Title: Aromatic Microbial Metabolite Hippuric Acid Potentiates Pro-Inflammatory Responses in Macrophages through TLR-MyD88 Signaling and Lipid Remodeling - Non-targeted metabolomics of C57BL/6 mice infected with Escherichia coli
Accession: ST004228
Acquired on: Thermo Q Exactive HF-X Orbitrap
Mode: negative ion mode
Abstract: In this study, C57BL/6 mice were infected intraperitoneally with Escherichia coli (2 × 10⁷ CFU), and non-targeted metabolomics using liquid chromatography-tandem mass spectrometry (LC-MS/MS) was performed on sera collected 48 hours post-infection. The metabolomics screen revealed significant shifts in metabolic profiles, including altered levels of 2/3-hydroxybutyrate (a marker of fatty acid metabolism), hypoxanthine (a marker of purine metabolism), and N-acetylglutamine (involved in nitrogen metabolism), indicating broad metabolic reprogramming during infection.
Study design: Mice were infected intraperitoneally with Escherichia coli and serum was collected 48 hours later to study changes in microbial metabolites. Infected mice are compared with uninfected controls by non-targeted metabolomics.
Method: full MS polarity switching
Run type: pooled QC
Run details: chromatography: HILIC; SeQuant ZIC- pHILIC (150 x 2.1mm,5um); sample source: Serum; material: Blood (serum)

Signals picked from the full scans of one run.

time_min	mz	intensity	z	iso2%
7.71	202.9978	2.4e5	-	-
7.71	328.1264	2.3e5	-	-
7.73	167.0171	1.2e6	-	-
7.73	359.0483	9.9e5	-	-
7.73	240.0515	9.3e5	1	-
7.73	336.0469	9.3e5	1	-
7.73	245.1143	6.7e5	1	-
7.73	185.0126	3.0e5	-	-
7.73	166.0135	2.7e5	-	-
7.73	167.0331	2.5e5	-	-
7.73	335.0397	2.3e5	-	-
7.73	167.0072	2.1e5	-	-
7.75	165.0194	4.6e5	1	-
7.75	335.0376	2.5e5	-	-
7.77	222.0984	3.0e6	1	-
7.77	231.1549	2.1e6	1	-
7.77	160.0980	4.7e5	-	-
7.77	154.0180	4.4e5	-	-
7.77	168.0501	3.4e5	-	-
7.79	181.0700	2.1e6	1	-
7.79	101.0244	1.5e6	1	-
7.79	377.0589	4.8e5	-	-
7.79	140.0717	2.1e5	-	-
7.81	84.0091	2.2e6	-	-
7.81	95.9802	1.0e6	-	-
7.81	146.0822	4.4e5	-	-
7.81	196.0746	4.1e5	-	-
7.81	205.1311	3.1e5	-	-
7.81	152.1199	2.8e5	-	-
7.81	413.0719	2.6e5	-	-
7.83	138.0196	2.5e6	-	-
7.83	121.0295	1.5e6	-	-
7.83	87.0088	1.3e6	-	-
7.83	171.1391	9.2e5	-	-
7.83	341.1719	6.2e5	1	-
7.83	246.0573	6.0e5	-	-
7.83	196.0649	3.3e5	-	-
7.83	350.2285	3.2e5	1	-
7.83	416.1426	2.7e5	-	-
7.84	245.0433	3.6e6	1	-
7.84	191.0198	2.4e6	-	-
7.84	91.0221	2.0e6	1	-
7.84	157.1234	1.7e6	-	-
7.84	147.0299	1.7e6	-	-
7.84	238.0253	3.6e5	-	-
7.84	158.1186	3.5e5	-	-
7.84	163.0401	2.9e5	-	-
7.86	76.9701	1.2e6	-	-
7.86	193.0134	9.5e5	-	-
7.86	391.1549	9.2e5	1	25
7.86	383.1228	6.6e5	1	-
7.86	202.0486	3.6e5	-	-
7.86	160.0615	3.5e5	-	-
7.86	220.1192	3.2e5	-	-
7.86	159.0775	3.0e5	-	-
7.86	189.0906	3.0e5	-	-
7.86	272.0544	2.7e5	-	-
7.86	119.0502	2.3e5	-	-
7.86	228.0880	2.0e5	-	-
7.88	158.0400	8.1e5	-	-
7.88	145.0142	7.0e5	-	-
7.88	354.0321	6.3e5	-	-
7.88	232.9248	3.9e5	-	-
7.88	195.0106	2.8e5	-	-
7.90	219.1755	4.2e6	-	-
7.90	93.0346	3.6e6	-	-
7.90	143.1077	1.7e6	-	-
7.90	114.0308	1.5e6	-	-
7.90	96.9774	7.3e5	-	-
7.90	116.0352	2.0e5	-	-
7.92	147.0299	2.0e6	-	-
7.92	87.0088	1.4e6	-	-
7.92	194.9059	1.2e6	-	-
7.92	97.0043	1.1e6	-	-
7.92	116.9285	9.3e5	-	-
7.92	360.0928	6.6e5	1	-
7.92	338.1109	4.5e5	1	-
7.92	123.9020	3.9e5	-	-
7.92	325.0652	2.1e5	-	-
7.94	191.0198	2.5e6	-	-
7.94	164.0388	7.5e5	-	-
7.94	158.0337	3.1e5	-	-
7.94	258.9212	2.8e5	-	-
7.94	217.0485	2.5e5	-	-
7.94	171.0663	2.2e5	-	-
7.96	114.0309	1.6e6	-	-
7.96	363.0797	6.7e5	1	-
7.96	195.0447	2.4e5	-	-
7.98	315.0810	1.0e6	1	-
7.98	173.0931	4.9e5	-	-
7.99	337.0630	1.6e6	1	-
7.99	299.0248	1.4e6	1	4
7.99	97.0043	1.2e6	-	-
7.99	116.9285	1.2e6	-	-
7.99	548.1514	2.8e5	-	-
7.99	179.0187	2.7e5	-	-
8.01	196.0544	3.4e6	1	-
8.01	377.0023	1.6e6	1	7
8.01	385.1163	1.3e6	1	-
8.01	395.0128	5.4e5	-	-
8.01	399.0954	4.7e5	1	-
8.01	298.0285	3.6e5	-	-
8.01	376.0060	3.6e5	-	-
8.01	177.0405	2.5e5	-	-
8.01	274.1047	2.1e5	-	-
8.03	91.0221	1.7e6	-	-
8.03	368.1247	1.1e6	1	-
8.03	384.1200	2.9e5	-	-
8.03	454.9800	2.6e5	-	-
8.05	84.0091	2.4e6	-	-
8.05	96.9698	2.0e6	-	-
8.05	102.0560	1.7e6	1	-
8.05	172.9579	1.6e6	-	-
8.05	363.0232	1.4e6	1	6
8.05	332.1255	5.6e5	1	-
8.05	336.8986	5.1e5	1	-
8.05	285.0617	4.0e5	-	-
8.05	156.9461	2.8e5	-	-
8.05	100.9856	2.7e5	-	-
8.05	441.0005	2.5e5	-	-
8.07	371.1368	4.1e5	-	-
8.07	285.0456	3.4e5	-	-
8.07	362.0268	3.2e5	-	-
8.09	173.0932	4.2e6	1	-
8.09	147.0299	2.5e6	-	-
8.09	194.9060	1.8e6	-	-
8.09	116.9285	1.5e6	-	-
8.09	383.1006	3.5e5	1	-
8.09	272.8834	3.2e5	-	-
8.09	195.9058	2.3e5	-	-
8.09	254.0156	2.1e5	-	-
8.11	172.9580	2.3e6	-	-
8.13	369.1213	4.1e5	1	-
8.15	182.0320	5.1e5	-	-
8.15	154.9474	4.3e5	-	-
8.15	173.9575	2.2e5	-	-
8.16	308.0989	2.4e6	1	-
8.20	320.0924	2.8e5	-	-
8.20	290.0884	2.1e5	-	-
8.22	966.6867	4.1e5	-	-
8.22	287.0168	3.8e5	1	-
8.24	113.0244	1.2e6	-	-
8.24	101.0608	1.1e6	-	-
8.24	869.6155	2.8e5	-	-
8.24	869.8169	2.3e5	-	-
8.26	95.9802	1.0e6	-	-
8.26	171.1391	9.0e5	-	-
8.26	966.5752	3.7e5	-	-
8.28	219.1755	3.8e6	-	-
8.28	143.1077	1.8e6	-	-
8.28	161.0456	1.3e6	-	-
8.28	966.3524	4.8e5	-	-
8.28	966.4640	4.0e5	-	-
8.28	869.9160	2.8e5	-	-
8.28	144.9754	2.3e5	-	-
8.30	93.0346	3.3e6	-	-
8.30	84.0091	2.6e6	-	-
8.30	175.0248	2.2e6	-	-
8.30	159.0663	4.0e5	-	-
8.30	966.9094	2.1e5	-	-
8.32	437.0235	3.2e5	-	-
8.32	966.2413	2.6e5	-	-
8.33	191.0199	3.2e6	-	-
8.35	361.0076	4.0e6	1	7
8.35	138.0196	2.2e6	-	-
8.35	116.9285	1.9e6	-	-
8.35	245.0126	1.6e6	1	-
8.35	360.0112	9.7e5	-	-
8.37	129.0193	2.8e6	-	-
8.37	91.0221	1.6e6	-	-
8.37	174.0170	1.4e6	1	-
8.37	521.0991	8.4e5	1	-
8.37	503.2115	6.3e5	1	-
8.37	267.0723	6.1e5	-	-
8.37	438.9848	4.1e5	1	12
8.37	362.0067	3.7e5	1	-
8.37	353.0900	3.4e5	-	-
8.37	427.1266	3.2e5	-	-
8.37	966.7972	3.1e5	-	-
8.37	444.0867	3.0e5	-	-
8.37	349.1620	2.9e5	-	-
8.37	541.0712	2.8e5	-	-
8.37	188.0929	2.6e5	-	-
8.37	385.1163	2.6e5	-	-
8.37	227.1039	2.5e5	-	-
8.37	275.0540	2.5e5	-	-
8.37	234.9237	2.3e5	-	-
8.37	298.9898	2.2e5	-	-
8.37	239.0230	2.2e5	-	-
8.39	85.0295	1.8e6	-	-
8.39	463.0938	1.6e6	1	-
8.39	275.0233	1.4e6	1	22
8.39	546.1732	1.3e6	-	-
8.39	445.0829	1.2e6	1	-
8.39	416.1790	1.0e6	1	-
8.39	273.0077	9.2e5	1	-
8.39	209.0304	7.1e5	-	-
8.39	310.1023	5.2e5	-	-
8.39	462.0975	4.5e5	-	-
8.39	153.0169	4.3e5	-	-
8.39	390.1444	4.1e5	-	-
8.39	221.0101	3.9e5	-	-
8.39	118.9805	3.3e5	-	-
8.39	520.1030	2.4e5	-	-
8.41	147.0299	3.7e6	-	-
8.41	425.1113	3.4e6	-	-
8.41	87.0088	3.3e6	-	-
8.41	242.0520	1.1e6	-	-
8.41	282.0336	9.2e5	-	-
8.41	278.9815	5.5e5	1	24
8.41	91.7774	5.0e5	-	-
8.41	205.0354	4.7e5	-	-
8.41	91.7784	4.2e5	-	-
8.41	111.0087	4.1e5	-	-
8.41	132.0665	2.6e5	-	-
8.41	148.9911	2.0e5	-	-
8.43	174.9567	2.0e6	-	-
8.43	79.9573	8.9e5	-	-
8.43	141.0169	8.6e5	-	-
8.43	401.0759	5.0e5	-	-
8.43	94.9817	4.5e5	-	-
8.43	595.7721	4.0e5	2	-
8.43	83.0139	3.9e5	-	-
8.43	417.1887	3.1e5	-	-
8.43	172.9008	2.7e5	-	-
8.45	123.0614	9.7e5	-	-
8.47	87.0087	3.5e6	-	-
8.47	239.1151	2.6e6	1	-
8.47	369.1097	1.3e6	-	-
8.47	193.0354	6.2e5	-	-
8.47	605.1752	5.0e5	1	-
8.47	514.1022	2.7e5	-	-
8.47	419.1787	2.6e5	-	-
8.47	363.0747	2.4e5	-	-
8.47	307.0844	2.3e5	-	-
8.47	281.0273	2.1e5	-	-
8.48	138.0196	2.2e6	-	-
8.48	306.1003	5.0e5	-	-
8.48	174.8988	2.7e5	-	-
8.48	218.0106	2.3e5	-	-
8.48	192.0232	2.2e5	-	-
8.48	265.0478	2.2e5	-	-
8.50	143.0349	4.1e6	-	-
8.50	119.0349	4.1e6	1	-
8.50	335.0955	1.4e6	-	-
8.50	303.1249	8.6e5	-	-
8.50	424.1149	8.0e5	-	-
8.50	206.0105	6.0e5	-	-
8.50	299.0538	5.9e5	-	-
8.50	426.1146	5.4e5	1	-
8.50	74.0247	3.6e5	-	-
8.50	124.0307	2.8e5	-	-
8.50	491.1241	2.6e5	-	-
8.50	418.0011	2.6e5	-	-
8.52	271.0042	3.6e6	1	8
8.52	286.9782	2.6e5	-	-
8.54	91.0221	1.6e6	-	-
8.54	429.9565	2.6e5	-	-
8.54	177.0405	2.3e5	-	-
8.58	119.0349	4.1e6	-	-
8.58	106.9808	4.9e5	-	-
8.58	966.4638	4.3e5	-	-
8.60	749.0822	6.0e5	-	-
8.60	874.0973	5.4e5	1	-
8.60	80.9652	3.4e5	-	-
8.60	165.0193	3.2e5	-	-
8.60	76.0193	2.4e5	-	-
8.60	304.0606	2.2e5	-	-
8.60	244.9084	2.1e5	-	-
8.61	111.9472	2.1e6	-	-
8.61	499.0521	1.7e6	-	-
8.61	501.0476	3.6e5	-	-
8.61	126.0003	2.6e5	-	-
8.61	188.0565	2.3e5	-	-
8.63	171.0064	3.2e6	-	-
8.63	624.0673	7.6e5	-	-
8.63	81.9531	7.2e5	-	-
8.63	123.6062	6.3e5	-	-
8.63	124.4104	6.2e5	-	-
8.63	76.0186	3.3e5	-	-
8.63	631.1402	2.3e5	-	-
8.65	124.0099	3.7e6	1	100
8.65	93.0346	3.2e6	-	-
8.65	318.0961	2.9e6	1	-
8.65	256.0957	2.1e6	1	-
8.65	197.0221	1.5e6	-	-
8.65	117.0193	8.4e5	-	-
8.65	506.1250	2.8e5	-	-
8.65	316.1168	2.6e5	-	-
8.67	75.0087	1.2e6	-	-
8.67	124.0328	5.2e5	-	-
8.67	226.0487	4.8e5	-	-
8.67	79.9561	2.8e5	-	-
8.67	189.0769	2.1e5	-	-
8.67	250.0218	2.1e5	-	-
8.69	381.1105	3.8e6	1	4
8.69	125.0044	2.3e6	-	-
8.69	242.0801	2.1e6	-	-
8.69	123.9972	8.8e5	-	-
8.69	328.1170	6.7e5	-	-
8.69	124.0017	6.7e5	-	-
8.69	72.0172	5.4e5	-	-
8.69	436.1593	4.5e5	-	-
8.69	521.0338	2.7e5	-	-
8.69	123.9927	2.2e5	-	-
8.71	131.0349	2.3e6	-	-
8.71	124.0132	5.3e5	-	-
8.71	97.0295	3.4e5	-	-
8.73	125.0176	2.9e6	1	-
8.73	492.1206	7.1e5	1	-
8.73	382.0483	6.8e5	-	-
8.73	353.0962	6.0e5	-	-
8.73	307.1149	5.0e5	-	-
8.73	246.0985	3.5e5	-	-
8.73	225.0618	2.8e5	-	-
8.73	245.0128	2.2e5	-	-
8.75	85.0295	3.0e6	-	-
8.75	191.0198	3.0e6	-	-
8.75	84.0091	2.6e6	-	-
8.75	72.9931	1.8e6	-	-
8.75	95.0138	1.6e6	-	-
8.75	112.0166	1.1e6	-	-
8.75	83.0139	5.5e5	-	-
8.76	130.0509	2.3e6	-	-
8.76	149.0455	1.1e6	-	-
8.76	277.0589	9.0e5	-	-
8.76	98.0070	6.0e5	-	-
8.76	387.1656	5.2e5	-	-
8.76	141.0169	4.3e5	-	-
8.76	107.0350	3.9e5	-	-
8.76	408.1449	2.7e5	-	-
8.80	131.0349	2.4e6	-	-
8.80	202.0722	2.0e6	1	-
8.80	383.1006	1.6e6	-	-
8.80	228.0814	9.9e5	-	-
8.80	99.0087	7.7e5	-	-
8.80	382.1043	3.7e5	-	-
8.80	233.1549	3.4e5	-	-
8.80	118.9806	2.7e5	-	-
8.80	385.1164	2.6e5	-	-
8.80	401.0761	2.1e5	-	-
8.80	359.1511	2.0e5	-	-
8.82	546.1733	1.4e6	-	-
8.82	267.0724	8.4e5	-	-
8.82	341.1501	8.4e5	1	-
8.82	125.0241	6.3e5	-	-
8.82	92.0475	4.1e5	-	-
8.82	123.9963	3.8e5	-	-
8.84	112.0516	7.3e5	-	-
8.84	261.1318	4.2e5	-	-
8.84	392.2015	3.8e5	-	-
8.86	268.1040	4.9e5	-	-
8.86	307.0845	2.5e5	-	-
8.86	97.0295	2.2e5	-	-
8.88	283.1138	3.4e6	1	-
8.88	84.0091	3.0e6	-	-
8.88	174.9567	1.9e6	-	-
8.88	108.0124	1.2e6	-	-
8.88	445.0831	1.2e6	-	-
8.88	309.1095	1.1e6	-	-
8.88	463.0938	5.1e5	-	-
8.88	169.0983	4.7e5	-	-
8.88	555.1549	4.5e5	-	-
8.88	549.1747	3.2e5	-	-
8.88	205.0525	3.0e5	-	-
8.88	444.0867	2.8e5	-	-
8.88	152.0441	2.4e5	-	-
8.88	554.1588	2.1e5	-	-
8.89	283.0300	2.4e6	1	4
8.89	282.0336	5.5e5	-	-
8.89	187.0612	3.9e5	-	-
8.89	224.0654	2.8e5	-	-
8.89	123.9021	2.1e5	-	-
8.91	288.0761	2.7e6	1	4
8.91	138.0197	2.4e6	-	-
8.91	108.0125	2.2e6	-	-
8.91	360.0113	1.1e6	-	-
8.91	89.0437	9.2e5	-	-
8.91	212.0654	4.1e5	-	-
8.91	189.0882	4.0e5	-	-
8.91	362.0071	3.3e5	1	-
8.91	291.0489	2.5e5	-	-
8.91	549.0571	2.0e5	-	-
8.93	261.0382	7.9e5	-	-
8.93	438.9849	5.4e5	-	-
8.93	379.0693	3.8e5	-	-
8.93	397.0798	3.5e5	1	-
8.93	281.9779	3.5e5	-	-
8.93	261.0640	2.4e5	-	-
8.93	172.9009	2.2e5	-	-
8.93	371.0833	2.2e5	-	-
8.93	297.9727	2.1e5	-	-
8.95	209.0304	1.7e6	-	-
8.95	111.0087	7.4e5	-	-
8.95	172.9579	7.3e5	-	-
8.95	158.9520	3.8e5	-	-
8.95	377.0024	2.6e5	-	-
8.95	187.1089	2.3e5	-	-
8.97	166.0180	2.2e6	-	-
8.97	194.9059	1.2e6	-	-
